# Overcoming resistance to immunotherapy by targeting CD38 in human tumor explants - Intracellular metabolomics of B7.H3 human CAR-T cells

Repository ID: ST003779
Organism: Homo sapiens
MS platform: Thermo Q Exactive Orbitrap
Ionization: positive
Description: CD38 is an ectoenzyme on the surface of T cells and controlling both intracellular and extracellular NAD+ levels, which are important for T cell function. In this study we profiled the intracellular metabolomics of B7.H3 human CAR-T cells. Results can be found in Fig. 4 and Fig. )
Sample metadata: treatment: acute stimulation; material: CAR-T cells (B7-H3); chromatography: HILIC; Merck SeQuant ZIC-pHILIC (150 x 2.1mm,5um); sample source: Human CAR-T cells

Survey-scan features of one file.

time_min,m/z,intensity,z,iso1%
5.44,234.098,8.0e5,-,-
5.44,139.113,3.3e5,-,-
5.44,139.124,3.1e5,-,-
5.44,209.092,2.9e5,-,-
5.46,137.082,2.3e6,-,-
5.46,179.093,1.5e6,-,-
5.46,86.060,1.2e6,-,-
5.46,289.130,4.9e5,-,-
5.46,209.140,2.9e5,-,-
5.48,132.107,3.4e5,-,-
5.50,427.168,6.9e5,-,-
5.50,180.146,4.1e5,-,-
5.52,173.129,3.5e5,-,-
5.54,420.151,5.5e5,-,-
5.54,377.251,5.3e5,-,-
5.56,138.116,3.1e6,-,-
5.56,85.076,2.6e6,-,-
5.56,91.107,5.1e5,-,-
5.56,378.178,3.8e5,-,-
5.56,87.092,3.5e5,-,-
5.58,151.098,2.0e6,-,-
5.58,155.093,1.1e6,-,-
5.58,175.098,1.1e6,-,-
5.58,156.077,1.1e6,-,-
5.58,181.109,1.0e6,-,-
5.58,150.103,8.7e5,-,-
5.58,159.077,8.6e5,-,-
5.58,205.109,8.2e5,-,-
5.58,194.104,7.3e5,-,-
5.58,169.109,7.2e5,-,-
5.58,142.098,7.0e5,-,-
5.58,232.119,6.9e5,-,-
5.58,208.120,6.5e5,-,-
5.58,142.061,5.5e5,-,-
5.58,183.088,5.2e5,-,-
5.58,189.114,4.9e5,-,-
5.58,154.070,4.6e5,-,-
5.58,192.087,3.8e5,-,-
5.58,250.130,3.5e5,-,-
5.58,221.114,3.5e5,-,-
5.58,192.125,3.3e5,-,-
5.58,289.139,3.3e5,-,-
5.58,158.093,3.2e5,-,-
5.58,235.119,2.9e5,-,-
5.60,263.124,9.9e5,-,-
5.60,227.087,7.6e5,-,-
5.60,198.113,3.7e5,-,-
5.62,170.093,1.8e6,-,-
5.62,281.135,7.3e5,-,-
5.62,328.103,4.5e5,-,-
5.62,102.066,4.1e5,-,-
5.62,222.135,3.1e5,-,-
5.62,113.091,2.9e5,-,-
5.64,338.146,1.1e6,1,17
5.64,194.093,1.0e6,-,-
5.64,204.112,8.0e5,-,-
5.64,261.121,4.3e5,-,-
5.64,154.061,4.1e5,-,-
5.64,200.165,4.0e5,-,-
5.64,207.182,3.3e5,-,-
5.64,212.199,3.0e5,-,-
5.66,307.114,7.6e5,-,-
5.66,147.077,3.9e5,-,-
5.66,205.121,3.8e5,-,-
5.68,343.114,4.7e5,-,-
5.70,184.108,2.4e6,-,-
5.70,285.108,1.1e6,-,-
5.70,115.123,3.9e5,-,-
5.72,163.072,1.4e6,-,-
5.72,190.098,1.1e6,-,-
5.72,204.202,3.5e5,-,-
5.74,112.040,8.4e5,-,-
5.74,145.106,6.4e5,-,-
5.75,275.124,1.1e6,-,-
5.75,85.028,8.0e5,-,-
5.75,205.121,5.9e5,-,-
5.75,286.140,5.5e5,-,-
5.77,216.070,6.5e5,-,-
5.79,85.076,1.0e6,-,-
5.79,259.093,5.9e5,-,-
5.79,204.111,5.5e5,-,-
5.79,103.087,5.4e5,-,-
5.79,145.061,3.7e5,-,-
5.79,190.071,3.3e5,-,-
5.79,310.113,3.0e5,-,-
5.81,98.072,2.0e6,-,-
5.81,101.071,1.3e6,-,-
5.81,204.131,9.1e5,-,-
5.81,169.109,5.1e5,-,-
5.81,260.124,4.5e5,-,-
5.81,130.087,4.4e5,-,-
5.81,194.104,4.4e5,-,-
5.81,145.050,3.5e5,-,-
5.83,217.119,2.5e6,-,-
5.83,162.076,2.2e6,1,9
5.83,162.113,1.9e6,-,-
5.83,123.041,4.1e5,-,-
5.83,134.118,3.7e5,-,-
5.83,186.124,3.3e5,-,-
5.85,203.056,1.4e6,-,-
5.85,158.045,1.3e6,-,-
5.85,112.051,1.1e6,-,-
5.85,127.062,1.0e6,-,-
5.85,220.082,6.7e5,-,-
5.85,320.109,4.5e5,-,-
5.85,185.045,3.3e5,-,-
5.89,160.134,7.6e5,-,-
5.89,211.012,4.6e5,-,-
5.89,106.086,3.6e5,-,-
5.91,195.038,2.9e6,-,-
5.91,311.168,2.4e6,-,-
5.91,118.082,1.4e6,-,-
5.91,190.083,1.0e6,-,-
5.93,304.151,2.2e6,1,16
5.95,118.072,4.0e5,-,-
5.95,139.115,3.9e5,-,-
5.97,127.073,1.1e6,-,-
5.97,370.234,4.4e5,-,-
5.97,376.162,3.3e5,-,-
5.97,234.918,3.3e5,-,-
5.97,178.071,3.1e5,-,-
5.97,132.097,2.9e5,-,-
5.99,217.082,2.3e6,1,13
5.99,291.070,1.7e6,1,17
5.99,196.109,1.6e6,-,-
5.99,91.107,4.7e5,-,-
5.99,185.165,4.6e5,-,-
6.01,269.088,1.8e6,-,-
6.01,235.166,9.0e5,-,-
6.01,307.044,4.5e5,-,-
6.01,138.122,3.5e5,-,-
6.01,232.095,3.2e5,-,-
6.01,221.092,3.0e5,-,-
6.03,239.067,7.7e5,-,-
6.05,118.092,1.2e6,-,-
6.05,262.092,3.3e5,-,-
6.07,118.091,2.4e6,1,7
6.07,118.051,5.9e5,-,-
6.10,257.147,4.2e5,-,-
6.12,277.103,1.8e6,1,12
6.12,119.084,1.2e6,-,-
6.12,228.098,7.4e5,-,-
6.14,140.068,1.6e6,-,-
6.14,331.114,5.5e5,-,-
6.14,156.043,3.3e5,-,-
6.16,90.066,1.3e6,-,-
6.16,248.150,1.0e6,-,-
6.20,171.028,6.4e5,-,-
6.20,239.087,6.4e5,-,-
6.20,327.103,3.4e5,-,-
6.24,276.119,6.5e5,-,-
6.24,113.035,2.9e5,-,-
6.26,328.121,1.7e6,-,-
6.28,322.107,3.4e5,-,-
6.30,151.062,7.7e5,-,-
6.30,203.093,5.0e5,-,-
6.32,185.065,1.3e6,-,-
6.32,156.066,5.8e5,-,-
6.34,90.055,2.5e6,-,-
6.34,140.045,1.1e6,-,-
6.34,104.053,9.9e5,-,-
6.34,185.056,9.4e5,-,-
6.34,152.054,7.1e5,-,-
6.34,157.072,5.8e5,-,-
6.34,145.072,5.5e5,-,-
6.36,158.068,2.9e6,-,-
6.36,157.097,1.6e6,-,-
6.36,153.114,8.0e5,-,-
6.36,187.072,7.8e5,-,-
6.36,107.066,7.5e5,-,-
6.36,307.077,6.6e5,-,-
6.36,177.114,6.3e5,-,-
6.36,282.120,6.2e5,-,-
6.36,155.075,5.0e5,-,-
6.36,229.099,4.5e5,-,-
6.36,272.124,4.4e5,-,-
6.36,204.100,4.3e5,-,-
6.36,200.036,3.4e5,-,-
6.36,146.060,3.0e5,-,-
6.38,107.061,1.2e6,-,-
6.42,156.079,4.4e5,-,-
6.44,206.090,7.1e5,-,-
6.45,118.123,2.1e6,1,8
6.45,253.080,1.3e6,-,-
6.47,208.108,1.6e6,1,13
6.47,231.124,7.5e5,-,-
6.49,149.071,9.0e5,-,-
6.49,330.119,3.2e5,-,-
6.51,128.954,1.9e6,-,-
6.51,273.108,9.1e5,1,13
6.51,297.108,4.9e5,-,-
6.53,170.118,1.1e6,-,-
6.53,178.123,9.8e5,1,16
6.53,90.092,8.1e5,-,-
6.53,230.103,4.1e5,-,-
6.53,147.077,3.8e5,-,-
6.53,72.045,3.2e5,-,-
6.55,263.124,4.8e5,-,-
6.59,112.051,1.9e6,-,-
6.59,221.114,1.3e6,-,-
6.59,244.093,1.2e6,1,10
6.59,179.082,3.7e5,-,-
6.61,232.082,1.5e6,1,10
6.61,216.098,3.5e5,-,-
6.63,189.087,2.2e6,1,10
6.63,136.087,1.7e6,1,9
6.63,127.087,1.2e6,-,-
6.63,121.076,8.4e5,-,-
6.63,204.135,7.7e5,-,-
6.63,74.060,7.3e5,-,-
6.63,317.098,6.0e5,-,-
6.63,197.093,4.6e5,-,-
6.63,104.993,4.2e5,-,-
6.65,167.111,4.8e5,-,-
6.71,143.082,8.9e5,-,-
6.71,177.087,8.0e5,-,-
6.71,165.103,3.8e5,-,-
6.73,225.135,1.7e6,-,-
6.73,139.098,6.2e5,-,-
6.73,199.072,3.1e5,-,-
6.77,144.982,2.6e6,-,-
6.77,152.057,1.8e6,-,-
6.77,205.105,1.2e6,-,-
6.77,146.981,1.1e6,-,-
6.77,129.066,7.8e5,-,-
6.77,133.072,5.0e5,-,-
6.79,186.160,1.3e6,-,-
6.79,145.072,7.2e5,-,-
6.79,200.053,5.3e5,-,-
6.79,174.039,3.5e5,-,-
6.81,200.103,5.7e5,-,-
6.85,146.045,5.5e5,-,-
6.89,148.097,6.6e5,-,-
6.89,188.056,6.1e5,-,-
6.89,202.083,4.5e5,-,-
6.91,243.061,1.1e6,-,-
6.91,157.134,4.1e5,-,-
6.91,194.103,3.1e5,-,-
6.93,203.139,8.0e5,-,-
6.93,170.129,3.8e5,-,-
6.93,134.081,3.4e5,-,-
6.93,129.103,2.9e5,-,-
6.95,187.108,2.1e6,1,9
6.95,165.051,1.4e6,-,-
6.95,181.029,9.7e5,-,-
6.95,196.004,9.3e5,-,-
6.95,276.119,7.4e5,-,-
6.95,328.160,6.3e5,-,-
6.95,186.088,5.4e5,-,-
6.95,268.130,4.4e5,-,-
6.95,218.114,4.1e5,-,-
6.95,216.134,3.6e5,-,-
6.97,125.035,1.3e6,-,-
6.97,183.124,9.9e5,-,-
6.97,211.012,9.1e5,-,-
6.97,209.092,7.0e5,-,-
6.97,225.087,6.4e5,-,-
6.97,164.092,4.9e5,-,-
6.97,236.065,4.5e5,-,-
6.97,166.061,4.0e5,-,-
6.97,125.108,3.6e5,-,-
6.97,367.087,3.2e5,-,-
6.97,140.002,3.0e5,-,-
6.98,190.083,7.2e5,-,-
6.98,342.130,4.9e5,-,-
6.98,456.165,3.5e5,-,-
7.00,280.139,2.2e6,1,14
7.00,201.040,8.9e5,-,-
7.00,362.146,8.3e5,-,-
7.00,331.064,7.7e5,-,-
7.00,244.129,6.3e5,-,-
7.00,239.107,5.6e5,-,-
7.00,226.119,4.4e5,-,-
7.02,358.125,2.8e6,1,17
7.02,130.050,2.6e6,-,-
7.02,286.104,2.4e6,1,12
7.02,196.108,1.4e6,-,-
7.02,267.059,1.3e6,-,-
7.02,262.129,1.2e6,-,-
7.02,274.140,1.1e6,-,-
7.02,272.088,1.1e6,-,-
7.02,273.072,1.0e6,-,-
7.02,300.057,7.9e5,-,-
7.02,242.114,7.8e5,-,-
7.02,246.074,7.4e5,-,-
7.02,222.098,6.6e5,-,-
7.02,169.097,4.8e5,-,-
7.02,151.087,4.7e5,-,-
7.02,422.168,4.7e5,-,-
7.02,88.039,4.3e5,-,-
7.02,319.052,4.0e5,-,-
7.02,228.072,3.7e5,-,-
7.02,270.109,3.3e5,-,-
7.02,296.088,3.2e5,-,-
7.02,361.124,3.2e5,-,-
7.02,300.119,3.1e5,-,-
7.02,268.093,3.0e5,-,-
7.02,184.145,3.0e5,-,-
7.04,199.072,2.9e6,-,-
7.04,214.071,2.3e6,1,9
7.04,289.103,2.2e6,-,-
7.04,339.130,2.0e6,-,-
7.04,109.040,1.9e6,-,-
7.04,121.076,1.8e6,-,-
7.04,220.082,1.8e6,-,-
7.04,149.071,1.7e6,-,-
7.04,124.063,1.5e6,-,-
7.04,428.142,1.3e6,-,-
7.04,195.077,1.2e6,-,-
7.04,113.035,1.0e6,-,-
7.04,295.115,9.4e5,-,-
7.04,327.130,8.8e5,-,-
7.04,274.104,8.6e5,-,-
7.04,162.076,8.5e5,-,-
7.04,239.067,7.6e5,-,-
7.04,316.114,7.5e5,-,-
7.04,317.098,7.1e5,-,-
7.04,467.181,7.0e5,-,-
7.04,255.109,6.9e5,-,-
7.04,194.093,6.8e5,-,-
7.04,357.141,6.5e5,-,-
7.04,328.103,6.2e5,-,-
7.04,261.145,6.1e5,-,-
7.04,284.134,6.1e5,-,-
7.04,243.098,6.0e5,-,-
7.04,296.098,5.9e5,-,-
7.04,108.068,5.9e5,-,-
7.04,219.098,5.9e5,-,-
7.04,298.104,5.8e5,-,-
7.04,227.067,5.8e5,-,-
7.04,297.070,5.6e5,-,-
7.04,126.055,5.3e5,-,-
7.04,211.072,5.3e5,-,-
7.04,312.120,4.7e5,-,-
7.04,337.114,4.6e5,-,-
7.04,328.114,4.6e5,-,-
7.04,298.054,4.6e5,-,-
7.04,271.092,4.5e5,-,-
7.04,226.083,4.5e5,-,-
7.04,302.135,4.5e5,-,-
7.04,354.104,4.4e5,-,-
7.04,387.104,4.3e5,-,-
7.04,224.077,4.3e5,-,-
7.04,174.076,4.0e5,-,-
7.04,192.051,3.9e5,-,-
7.04,378.115,3.8e5,-,-
7.04,309.120,3.7e5,-,-
7.04,323.088,3.7e5,-,-
7.04,193.009,3.5e5,-,-
7.04,404.130,3.4e5,-,-
7.04,341.098,3.4e5,-,-
7.04,303.119,3.3e5,-,-
7.04,357.093,3.3e5,-,-
7.04,355.125,3.1e5,-,-
7.04,252.098,3.0e5,-,-
7.04,356.109,3.0e5,-,-
7.04,242.066,3.0e5,-,-
7.06,171.077,2.6e6,-,-
7.06,154.050,2.6e6,-,-
7.06,228.098,2.1e6,1,12
7.06,238.083,2.1e6,1,13
7.06,322.104,1.7e6,1,16
7.06,391.088,1.0e6,-,-
7.06,386.120,9.8e5,-,-
7.06,259.093,8.1e5,-,-
7.06,353.119,7.2e5,-,-
7.06,186.124,6.4e5,-,-
7.06,121.040,6.0e5,-,-
7.06,206.066,4.9e5,-,-
7.06,185.112,4.9e5,-,-
7.06,194.066,4.8e5,-,-
7.06,241.082,4.6e5,-,-
7.06,271.104,4.6e5,-,-
7.06,338.099,4.4e5,-,-
7.06,248.077,4.1e5,-,-
7.06,213.033,4.1e5,-,-
7.06,274.080,4.1e5,-,-
7.06,237.098,3.9e5,-,-
7.06,197.045,3.5e5,-,-
7.06,375.103,3.4e5,-,-
7.06,197.056,3.2e5,-,-
7.06,180.077,3.2e5,-,-
7.06,255.061,3.1e5,-,-
7.06,346.125,3.0e5,-,-
7.06,320.088,3.0e5,-,-
7.08,328.078,6.0e5,-,-
7.10,201.051,4.7e5,-,-
7.10,310.067,3.5e5,-,-
7.12,296.149,1.5e6,-,-
7.12,290.135,8.2e5,-,-
7.12,179.043,5.8e5,-,-
7.12,340.134,3.5e5,-,-
7.12,195.062,3.1e5,-,-
7.14,122.071,6.9e5,-,-
7.14,171.040,6.3e5,-,-
7.14,260.124,6.2e5,-,-
7.14,191.093,4.1e5,-,-
7.14,158.058,4.0e5,-,-
7.14,120.060,3.1e5,-,-
7.16,123.097,1.8e6,-,-
